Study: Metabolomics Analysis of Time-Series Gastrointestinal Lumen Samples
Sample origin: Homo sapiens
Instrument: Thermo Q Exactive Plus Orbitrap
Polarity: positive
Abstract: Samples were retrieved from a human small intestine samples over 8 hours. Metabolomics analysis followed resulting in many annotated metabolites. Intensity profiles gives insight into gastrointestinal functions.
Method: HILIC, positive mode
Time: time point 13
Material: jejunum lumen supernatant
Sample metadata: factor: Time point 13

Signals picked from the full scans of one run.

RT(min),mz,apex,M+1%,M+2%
8.13,357.2142,2.5e6,-,-
8.13,115.1233,1.7e6,-,-
8.13,355.1620,6.6e5,15,-
8.13,408.1993,5.9e5,-,-
8.13,84.0446,4.7e5,-,-
8.13,581.2072,4.4e5,-,-
8.14,454.2672,1.3e6,21,-
8.14,145.1703,1.1e6,-,-
8.14,226.0717,1.1e6,13,-
8.14,146.0928,6.2e5,-,-
8.14,695.4101,5.0e5,44,-
8.15,279.1381,2.2e6,-,-
8.15,320.1825,2.1e6,11,-
8.15,273.1453,1.9e6,14,-
8.15,295.1297,7.1e5,13,-
8.15,342.1649,4.3e5,-,-
8.16,265.1224,2.8e6,11,6
8.16,290.1718,1.8e6,13,-
8.16,405.2353,9.3e5,20,-
8.16,303.1461,7.7e5,-,-
8.16,312.1539,5.7e5,-,-
8.16,115.1233,1.5e6,-,-
8.16,775.3979,6.8e5,39,-
8.16,289.1402,6.5e5,7,-
8.16,239.1033,5.3e5,-,-
8.16,231.1343,3.9e5,-,-
8.17,292.2028,1.1e6,16,-
8.17,300.1450,5.6e5,16,-
8.17,280.1301,5.3e5,32,-
8.18,189.1239,4.2e5,-,-
8.18,633.2927,4.2e5,58,-
8.18,301.1147,3.8e5,-,-
8.19,102.1280,1.8e6,-,-
8.19,154.0590,1.1e6,-,-
8.19,417.2354,4.7e5,-,-
8.19,133.0742,2.4e6,-,-
8.19,465.2832,2.2e6,27,-
8.19,377.2154,1.8e6,17,-
8.19,77.0388,1.6e6,-,-
8.19,114.0665,6.4e5,-,-
8.19,214.1472,5.8e5,-,-
8.19,753.4161,4.9e5,-,-
8.19,396.1921,4.3e5,-,-
8.19,214.0361,4.2e5,-,-
8.19,136.0486,4.1e5,-,-
8.19,269.1848,4.0e5,-,-
8.19,596.3534,3.9e5,-,-
8.20,325.1767,1.7e6,17,-
8.20,348.1775,1.1e6,10,-
8.20,228.1348,4.8e5,-,-
8.20,252.1450,4.4e5,-,-
8.21,278.1177,1.0e6,7,-
8.21,217.1300,9.3e5,-,-
8.21,295.1297,9.0e5,-,-
8.21,658.3788,7.9e5,37,-
8.21,391.2310,7.8e5,-,-
8.21,316.1148,5.6e5,-,-
8.22,318.1669,6.1e5,-,-
8.22,268.1275,5.7e5,-,-
8.22,270.1459,5.5e5,-,-
8.22,492.2786,5.3e5,-,-
8.22,462.2338,4.4e5,-,-
8.22,283.1295,3.8e5,-,-
8.22,440.2515,2.1e6,22,-
8.22,616.3107,2.0e6,33,7
8.22,361.2091,1.9e6,13,-
8.22,146.0815,1.8e6,-,-
8.22,227.1010,8.1e5,-,-
8.22,320.1251,6.5e5,21,-
8.22,282.1432,6.4e5,-,-
8.22,382.2459,5.4e5,-,-
8.22,250.1292,4.7e5,-,-
8.23,247.0932,1.5e6,9,-
8.23,276.1562,1.2e6,13,-
8.23,198.0879,1.1e6,-,-
8.23,199.1083,1.0e6,-,-
8.23,359.2662,9.9e5,23,-
8.23,383.1911,9.0e5,16,-
8.23,638.2924,7.4e5,39,-
8.23,298.1382,4.9e5,-,-
8.24,254.1118,2.4e6,9,-
8.24,118.0654,2.4e6,12,-
8.24,314.1719,1.1e6,-,-
8.24,122.0967,7.2e5,-,-
8.25,704.8684,8.4e5,79,-
8.25,214.0334,5.8e5,-,-
8.26,72.0810,1.5e6,-,-
8.26,239.1030,5.8e5,-,-
8.26,264.1020,5.1e5,-,-
8.26,256.0823,4.4e5,-,-
8.26,102.1280,1.8e6,-,-
8.26,116.1073,1.5e6,-,-
8.26,479.1383,9.2e5,19,-
8.26,658.2825,5.1e5,39,-
8.27,636.3007,1.3e6,33,-
8.27,288.1562,8.3e5,-,-
8.28,281.1140,2.5e6,13,-
8.28,389.2041,1.2e6,19,-
8.28,303.1672,4.0e5,-,-
8.28,332.1824,3.9e5,-,-
8.29,88.0759,2.3e6,-,-
8.29,244.0935,1.2e6,13,-
8.29,307.1008,1.0e6,5,-
8.29,320.1826,8.5e5,14,-
8.29,394.1831,8.2e5,-,-
8.29,330.1766,4.5e5,-,-
8.30,367.1986,8.1e5,-,-
8.30,561.2684,4.4e5,33,-
8.30,332.1350,4.3e5,10,-
8.30,223.0212,8.9e5,-,-
8.30,262.1293,7.8e5,-,-
8.30,485.2732,5.8e5,34,-
8.30,381.1766,5.3e5,20,-
8.30,214.1495,4.9e5,-,-
8.30,426.1969,4.8e5,-,-
8.30,408.1863,4.2e5,-,-
8.31,404.2149,7.5e5,24,-
8.31,582.3262,4.3e5,33,-
8.32,272.1612,1.1e6,13,20
8.32,580.2741,7.4e5,27,-
8.32,474.2571,6.3e5,-,-
8.32,279.1018,6.1e5,-,-
8.32,302.1242,5.2e5,-,-
8.32,317.1829,4.7e5,-,-
8.32,220.1185,4.3e5,-,-
8.33,456.3192,1.2e6,24,-
8.33,258.1344,1.0e6,14,-
8.33,214.1023,9.4e5,-,-
8.33,276.1562,8.1e5,6,-
8.33,667.3794,5.7e5,31,-
8.33,202.1078,5.2e5,-,-
8.33,214.0305,4.3e5,-,-
8.34,306.1667,6.8e5,8,-
8.34,350.1460,5.3e5,-,-
8.34,433.1465,4.9e5,-,-
8.36,72.0810,1.3e6,-,-
8.36,102.0552,1.2e6,-,-
8.36,266.1031,8.7e5,-,-
8.36,200.1763,8.0e5,7,-
8.36,374.2042,5.7e5,-,-
8.36,130.0634,4.3e5,-,-
8.37,246.1455,2.7e6,12,-
8.37,362.1931,1.9e6,19,-
8.37,289.1403,6.1e5,-,-
8.37,214.1462,6.1e5,-,-
8.37,873.9667,5.8e5,92,-
8.37,423.1991,4.7e5,-,-
8.37,444.2465,3.9e5,-,-
8.37,130.0696,2.5e6,-,-
8.37,375.1884,1.7e6,17,-
8.37,206.1029,1.0e6,-,-
8.37,259.1297,9.3e5,13,-
8.37,427.2197,7.7e5,20,-
8.37,382.1614,4.6e5,-,-
8.38,102.0552,2.7e6,6,-
8.38,303.1307,8.1e5,16,-
8.38,397.1706,5.2e5,-,-
8.38,322.0806,4.5e5,-,-
8.39,294.1457,1.9e6,15,-
8.39,72.0810,1.2e6,-,-
8.39,112.0872,1.1e6,-,-
8.39,382.2459,7.6e5,20,-
8.39,347.1934,7.3e5,17,-
8.39,344.1350,6.8e5,21,-
8.39,79.0916,6.7e5,-,-
8.39,337.1612,6.0e5,18,-
8.39,107.0866,6.0e5,-,-
8.39,342.1669,5.5e5,18,-
8.39,209.0929,4.0e5,-,-
8.40,310.1405,1.3e6,15,-
8.41,244.1299,2.5e6,9,-
8.41,125.0973,2.6e6,7,-
8.41,141.0007,2.3e6,-,-
8.41,330.1669,8.0e5,15,-
8.41,810.4170,5.8e5,51,-
8.41,582.3262,4.9e5,24,-
8.41,214.1499,4.7e5,-,-
8.42,118.0654,2.3e6,-,-
8.42,269.1140,1.9e6,14,-
8.42,288.1562,1.6e6,12,-
8.42,343.1985,1.5e6,16,-
8.42,278.1175,6.3e5,-,-
8.42,236.1765,4.1e5,-,-
8.42,464.2152,3.8e5,24,-
8.43,148.0430,9.2e5,-,-
8.44,233.1136,2.0e6,9,-
8.44,881.9642,8.1e5,86,-
8.44,412.1815,4.5e5,21,-
8.44,214.0302,3.9e5,-,-
8.44,355.1598,1.6e6,13,-
8.44,576.3005,1.6e6,25,-
8.44,336.1563,1.3e6,-,-
8.44,320.1614,1.2e6,17,-
8.44,390.1995,9.0e5,18,-
8.44,488.2728,8.7e5,-,-
8.44,882.9672,4.9e5,-,-
8.44,504.2106,4.6e5,-,-
8.44,598.2824,4.4e5,-,-
8.44,587.3057,4.1e5,32,-
8.45,211.0720,7.5e5,-,-
8.45,596.3312,7.4e5,79,-
8.45,444.2465,6.9e5,24,-
8.45,262.1406,6.9e5,-,-
8.45,188.0922,5.8e5,-,-
8.45,439.2677,4.0e5,25,-
8.46,311.1246,1.8e6,14,-
8.46,823.4694,6.0e5,43,-
8.46,214.1462,5.9e5,-,-
8.47,273.1089,2.6e6,12,-
8.47,232.1299,1.4e6,13,-
8.47,297.1090,5.3e5,-,-
8.48,88.0759,2.4e6,-,-
8.48,400.2201,2.3e6,19,-
8.48,276.1562,1.8e6,13,-
8.48,304.1511,1.1e6,15,-
8.48,296.1250,8.4e5,-,-
8.48,460.2414,4.4e5,-,-
8.48,306.1668,1.9e6,12,-
8.48,300.1086,1.6e6,17,-
8.48,259.1408,9.6e5,9,-
8.48,374.2043,9.4e5,17,-
8.48,76.0394,8.9e5,-,-
8.48,713.3634,7.8e5,-,-
8.48,469.2783,3.9e5,-,-
8.49,401.2041,1.6e6,17,-
8.49,423.1870,8.0e5,26,-
8.49,422.2153,5.3e5,21,-
8.49,329.1827,4.3e5,-,-
8.49,547.2360,3.9e5,-,-
8.50,318.1668,1.6e6,16,-
8.50,303.1671,1.2e6,-,-
8.50,352.1988,8.8e5,18,-
8.50,320.1825,4.7e5,-,-
8.50,336.1316,3.9e5,-,-
8.51,118.0865,1.9e6,-,-
8.51,389.2040,1.4e6,-,-
8.51,155.0931,1.3e6,9,-
8.51,180.0871,1.2e6,4,-
8.51,278.1244,9.2e5,-,-
8.51,162.0765,8.6e5,-,-
8.51,411.1862,8.2e5,-,-
8.51,276.1195,6.0e5,-,-
8.51,466.1939,4.9e5,-,-
8.51,441.1549,4.7e5,-,-
8.52,426.1551,1.2e6,17,-
8.52,302.1243,1.2e6,-,-
8.52,418.1566,1.0e6,16,-
8.52,348.1775,5.1e5,-,-
8.52,451.2047,4.3e5,24,-
8.52,458.2521,4.1e5,36,-
8.53,358.1352,4.3e5,-,-
8.53,347.1933,4.2e5,-,-
8.53,305.0852,1.5e6,12,-
8.53,300.1297,9.3e5,14,-
8.53,367.1616,3.9e5,-,-
8.54,311.1334,1.4e6,12,-
8.54,328.1610,1.2e6,15,-
8.54,431.2144,5.7e5,-,-
8.54,439.1434,3.8e5,-,-
8.55,325.1137,1.5e6,16,-
8.55,85.0286,8.5e5,-,-
8.55,274.0929,7.2e5,-,-
8.55,269.1141,4.2e5,-,-
8.55,305.1349,4.0e5,-,-
8.56,388.1823,2.8e6,14,5
8.56,127.0393,8.5e5,-,-
8.56,145.0499,8.3e5,-,-
8.56,300.1562,7.4e5,16,-
8.56,97.0287,6.2e5,-,-
8.56,268.1276,4.3e5,-,-
8.56,258.1456,4.0e5,-,-
8.56,163.0605,3.9e5,-,-
8.56,322.2133,3.9e5,-,-
8.56,575.2304,4.5e5,-,-
8.58,545.2944,8.8e5,27,-
8.59,88.0759,2.3e6,-,-
8.59,734.3922,1.6e6,43,11
8.59,367.6998,1.4e6,40,-
8.59,485.2730,1.3e6,25,-
8.59,817.4242,1.2e6,85,-
8.59,471.2572,5.4e5,20,-
8.59,862.7908,4.8e5,97,-
8.59,551.7939,4.3e5,47,-
8.59,582.3259,4.3e5,-,-
8.60,315.1671,8.1e5,14,-
8.60,391.2365,5.3e5,24,-
8.60,214.1491,5.3e5,-,-
8.60,507.2550,4.8e5,22,-
8.60,191.1031,3.0e6,6,-
8.60,274.1404,5.6e5,-,-
8.60,310.1406,4.5e5,-,-
8.61,306.1667,1.8e6,15,-
8.61,841.4229,1.2e6,47,17
8.61,760.8820,7.4e5,81,-
8.61,679.3792,4.7e5,-,-
8.61,421.7164,4.2e5,-,-
8.63,287.2449,9.6e5,16,-
8.64,421.2148,8.3e5,-,-
8.64,243.1459,4.3e5,-,-
8.64,88.0759,2.3e6,-,-
8.64,645.3586,1.3e6,30,-
8.64,256.1301,3.9e5,-,-
8.65,364.1511,6.0e5,16,-
8.65,184.1087,4.6e5,-,-
8.65,377.2041,4.4e5,-,-
8.66,678.3110,1.3e6,36,11
8.66,316.6852,9.8e5,35,-
8.66,302.0880,6.1e5,-,-
8.67,375.1885,1.4e6,17,-
8.67,205.1188,8.0e5,-,-
8.67,149.0271,7.6e5,-,-
8.67,174.1039,4.7e5,-,-
8.67,330.1667,4.2e5,-,-
8.67,719.8605,4.1e5,90,-
8.67,188.0357,3.8e5,-,-
8.67,88.0759,2.2e6,-,-
8.67,267.1094,1.3e6,12,-
8.67,231.0983,1.0e6,11,-
8.67,264.1196,8.6e5,-,-
8.67,173.0925,8.6e5,11,-
8.67,632.3631,8.6e5,29,-
8.67,116.0708,5.7e5,-,-
8.67,487.2523,5.7e5,29,-
8.67,334.1616,4.3e5,-,-
8.67,244.1446,3.9e5,-,-
8.68,72.0810,1.6e6,-,-
8.68,287.1179,1.0e6,16,-
8.68,777.3465,7.4e5,37,-
8.68,246.1348,7.3e5,-,-
8.68,145.1451,6.5e5,-,-
8.68,233.1504,4.2e5,-,-
8.68,247.0582,4.1e5,-,-
8.69,162.0765,2.2e6,-,-
8.69,248.1137,1.0e6,17,-
8.69,237.1602,5.8e5,-,-
8.69,186.1604,4.2e5,-,-
8.70,88.0759,2.5e6,-,-
8.70,280.0929,2.4e6,8,-
8.70,501.2332,1.5e6,24,-
8.70,154.1343,1.0e6,-,-
8.70,156.1499,1.0e6,-,-
8.70,232.1299,8.7e5,-,-
8.70,568.2532,7.6e5,-,-
8.70,218.1256,5.2e5,-,-
8.70,361.1727,4.3e5,-,-
8.70,102.0552,3.8e5,-,-
8.71,169.0588,2.4e6,5,-
8.71,64.5262,1.7e6,-,-
8.71,104.1072,1.6e6,-,-
8.71,148.0741,1.1e6,-,-
8.71,64.5273,1.1e6,-,-
8.71,515.2142,7.8e5,-,-
8.71,101.0712,1.6e6,5,-
8.71,214.1467,6.0e5,-,-
8.71,293.1466,4.7e5,-,-
8.72,111.0919,2.7e6,-,-
8.72,545.2944,1.7e6,27,-
8.72,151.1019,1.1e6,-,-
8.72,134.0753,9.1e5,-,-
8.72,153.1116,9.1e5,12,-
8.72,88.0697,6.5e5,-,-
8.72,89.0760,6.0e5,-,-
8.72,70.0653,4.9e5,-,-
8.72,567.2763,4.7e5,-,-
8.72,591.3519,4.0e5,-,-
8.72,303.1461,4.0e5,-,-
8.73,141.0007,2.4e6,-,-
8.73,263.1068,1.1e6,7,-
8.73,349.1727,6.6e5,-,-
8.73,344.0921,5.9e5,-,-
8.74,274.1403,1.2e6,-,-
8.74,401.2041,1.1e6,-,-
8.74,357.1856,3.8e5,-,-
8.74,825.4319,8.2e5,-,-
8.74,356.1197,5.4e5,-,-
8.74,262.1405,3.9e5,-,-
8.74,302.2446,3.8e5,-,-
8.76,60.0447,8.8e5,-,-
8.76,381.1755,7.8e5,-,-
8.77,296.1249,1.1e6,12,-
8.77,824.7634,8.5e5,140,-
8.77,214.0313,5.7e5,-,-
8.77,825.7661,3.9e5,-,-
8.78,439.1834,1.1e6,17,-
8.78,446.2256,6.9e5,28,-
8.78,489.1938,5.0e5,30,-
8.78,245.1140,1.3e6,11,-
8.78,61.0311,8.7e5,-,-
8.78,448.1670,7.3e5,20,-
8.78,457.2192,7.3e5,30,-
8.78,245.1271,7.1e5,-,-
8.78,63.0635,6.8e5,-,-
8.78,88.0395,6.2e5,-,-
8.78,61.0321,5.8e5,-,-
8.78,252.0961,5.2e5,-,-
8.78,70.0654,4.8e5,-,-
8.78,346.1618,4.5e5,-,-
8.78,264.1196,4.2e5,-,-
8.79,385.2567,1.3e6,19,-
8.79,442.1922,6.7e5,21,-
